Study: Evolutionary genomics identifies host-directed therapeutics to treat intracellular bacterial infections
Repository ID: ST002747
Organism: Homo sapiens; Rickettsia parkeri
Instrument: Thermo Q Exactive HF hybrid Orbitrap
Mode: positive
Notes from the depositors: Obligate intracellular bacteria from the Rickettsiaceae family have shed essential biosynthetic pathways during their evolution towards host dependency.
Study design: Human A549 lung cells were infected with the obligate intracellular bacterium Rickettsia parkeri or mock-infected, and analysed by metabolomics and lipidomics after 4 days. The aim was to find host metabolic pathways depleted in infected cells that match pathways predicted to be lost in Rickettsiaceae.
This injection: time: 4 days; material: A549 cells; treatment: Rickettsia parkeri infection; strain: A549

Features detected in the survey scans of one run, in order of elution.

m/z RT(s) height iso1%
856.6790 437 1.0e7 45
801.6549 437 9.8e6 -
920.7102 437 5.2e6 55
785.6254 437 2.4e6 -
858.7115 437 1.7e6 47
857.7175 437 1.4e6 -
779.6623 437 1.3e6 19
798.6350 438 2.4e6 59
815.6788 438 1.1e7 27
836.6584 438 4.4e6 -
834.7063 438 4.0e6 28
850.6672 438 3.8e6 54
797.6686 438 2.7e6 23
693.5438 438 2.7e6 49
838.6660 438 9.5e5 -
855.6858 438 9.4e5 -
709.5155 438 9.1e5 -
1162.8186 439 1.1e6 81
827.7017 439 9.4e6 -
688.5876 439 8.8e6 54
882.6945 439 3.9e6 54
670.5772 439 1.0e6 39
622.5778 439 1.0e6 57
782.6061 440 5.7e6 49
796.6654 440 4.9e6 -
808.6221 440 2.8e6 45
837.6594 440 2.3e6 -
634.6132 440 1.4e6 -
886.7370 440 1.2e6 -
652.6241 440 1.1e6 53
301.7963 440 1.1e6 -
605.5507 440 1.0e6 41
860.7217 440 4.5e6 51
846.7062 440 9.7e5 -
1153.8306 440 1.6e6 77
694.5976 440 1.1e6 46
824.6493 441 9.8e6 54
1136.8033 441 7.4e6 76
812.6968 441 1.2e6 -
666.5666 441 7.1e6 42
751.5620 441 3.0e6 -
671.5218 441 1.4e6 52
802.5804 441 1.1e6 -
705.6682 441 1.0e6 27
529.4618 442 5.8e6 41
1158.7850 442 2.3e6 63
990.7453 442 1.3e6 59
473.3989 442 1.3e6 -
628.6030 443 5.2e6 42
733.7181 443 2.7e6 49
666.6868 443 1.8e6 46
624.6414 443 1.3e6 -
363.2892 443 1.2e6 29
615.5805 443 9.9e5 -
680.7029 443 7.4e6 52
694.7186 443 7.1e6 54
668.5966 443 4.8e6 45
878.7003 443 3.7e6 57
704.6667 443 1.8e6 -
747.7336 443 1.8e6 55
626.5718 443 1.1e6 -
1317.0935 443 9.4e5 -
786.6813 443 9.2e5 -
853.6855 443 7.5e6 -
685.5169 443 2.5e6 46
638.6558 443 2.2e6 47
651.6511 443 1.3e6 -
647.5627 444 1.6e6 48
643.5276 444 3.8e6 45
844.6527 444 1.7e6 56
692.6174 445 2.5e6 41
695.5587 445 2.5e6 47
748.6814 445 1.4e6 -
945.7146 445 9.6e5 -
667.5988 445 9.5e5 -
732.5906 445 9.2e5 51
650.6065 446 1.1e6 -
652.5881 446 1.8e6 46
655.5665 447 4.2e6 43
824.6845 447 3.4e6 36
780.5898 447 1.6e6 59
944.7106 447 1.5e6 -
857.7158 447 1.1e6 65
677.5480 447 4.1e6 46
653.5483 447 1.6e6 39
721.7178 447 1.2e6 49
735.7335 447 9.2e5 58
634.6137 447 8.0e6 46
820.6643 447 2.5e6 47
848.6886 447 2.3e6 58
686.6062 447 2.2e6 47
656.5964 447 2.1e6 36
894.6945 448 7.6e6 59
664.6239 448 7.5e6 47
803.7022 448 5.4e6 59
648.5929 448 4.7e6 41
616.6044 448 2.5e6 45
631.5662 448 2.1e6 44
772.6584 448 1.4e6 58
660.5910 448 1.1e6 44
863.6977 448 7.3e6 53
608.5985 448 1.6e6 47
814.6309 448 1.5e6 -
922.7170 449 9.9e5 -
798.6821 449 7.9e6 55
827.7031 449 4.6e6 -
902.7299 449 2.2e6 75
899.7658 449 9.1e5 -
620.5977 450 4.0e6 40
780.6701 450 9.2e5 -
638.6084 450 5.7e6 49
808.6213 450 3.0e6 54
1573.2988 450 2.8e6 107
1235.0369 450 1.2e6 -
873.7525 450 4.1e6 65
831.7121 450 2.0e6 47
867.6641 450 1.2e6 -
881.7200 450 9.4e5 -
784.6219 451 1.1e7 52
815.6286 451 6.7e6 55
974.7494 451 4.4e6 56
900.6663 451 2.6e6 54
1511.2525 451 9.0e5 -
818.6629 451 8.6e6 60
1234.5388 451 1.2e6 -
866.7018 451 9.7e5 -
815.2568 452 2.8e6 -
816.5865 452 1.6e6 -
301.7875 452 2.4e6 -
838.6341 452 1.1e6 -
1576.3094 452 1.1e6 -
610.5414 452 9.7e5 -
690.6030 453 8.4e6 56
817.0249 453 3.7e6 -
814.3570 453 3.3e6 77
822.2467 453 1.4e6 -
809.2321 453 1.3e6 -
1245.5303 453 1.3e6 -
875.6569 453 7.2e6 32
271.2420 453 9.0e5 -
853.6524 454 2.6e6 55
1487.2418 454 1.1e6 -
902.8073 454 9.6e5 -
1484.2341 454 5.0e6 98
301.7965 454 3.0e6 -
814.6715 454 2.7e6 -
648.5663 454 2.3e6 -
660.6300 454 1.7e6 -
816.0694 454 1.5e6 -
690.6379 454 1.2e6 -
1210.8246 454 1.2e6 73
833.2381 454 1.1e6 -
874.6540 454 1.2e7 -
760.6207 454 7.4e6 55
892.6762 454 5.7e6 62
301.7929 454 4.0e6 -
685.5179 454 3.8e6 34
928.7475 454 3.3e6 60
866.6603 454 2.2e6 -
818.0284 454 2.0e6 -
880.7148 454 1.9e6 -
832.2409 454 1.2e6 -
904.7131 454 1.0e6 -
289.2526 454 9.6e5 -
341.3048 455 9.2e6 27
363.2893 455 2.8e6 -
918.6916 455 1.9e6 68
1224.0680 455 1.7e6 115
816.2762 455 1.4e6 -
748.6832 455 1.3e6 -
1317.0962 455 9.5e5 -
954.7657 455 9.5e5 -
854.7010 455 9.7e6 61
647.5609 455 4.3e6 -
946.7241 455 1.4e6 -
1250.0860 455 1.3e6 77
791.6714 455 1.2e6 -
879.7045 455 1.1e6 -
646.6131 456 8.0e6 50
634.6139 456 4.6e6 42
686.6060 456 2.5e6 49
716.6185 456 2.4e6 64
692.6125 456 1.9e6 63
787.6394 456 1.5e6 -
537.5224 456 9.5e6 40
572.5615 456 3.6e6 33
1127.0885 456 1.5e6 80
789.6178 456 1.1e6 -
695.5576 456 9.1e5 -
1132.0445 456 3.6e6 90
314.2769 456 2.1e6 -
742.6344 456 1.4e6 49
786.6363 457 3.6e6 -
947.7287 457 1.0e6 -
1158.0598 457 7.4e6 79
666.6381 457 6.0e6 46
599.5804 457 5.8e6 23
1153.1043 457 3.2e6 89
790.6678 457 2.1e6 -
766.6558 457 1.6e6 47
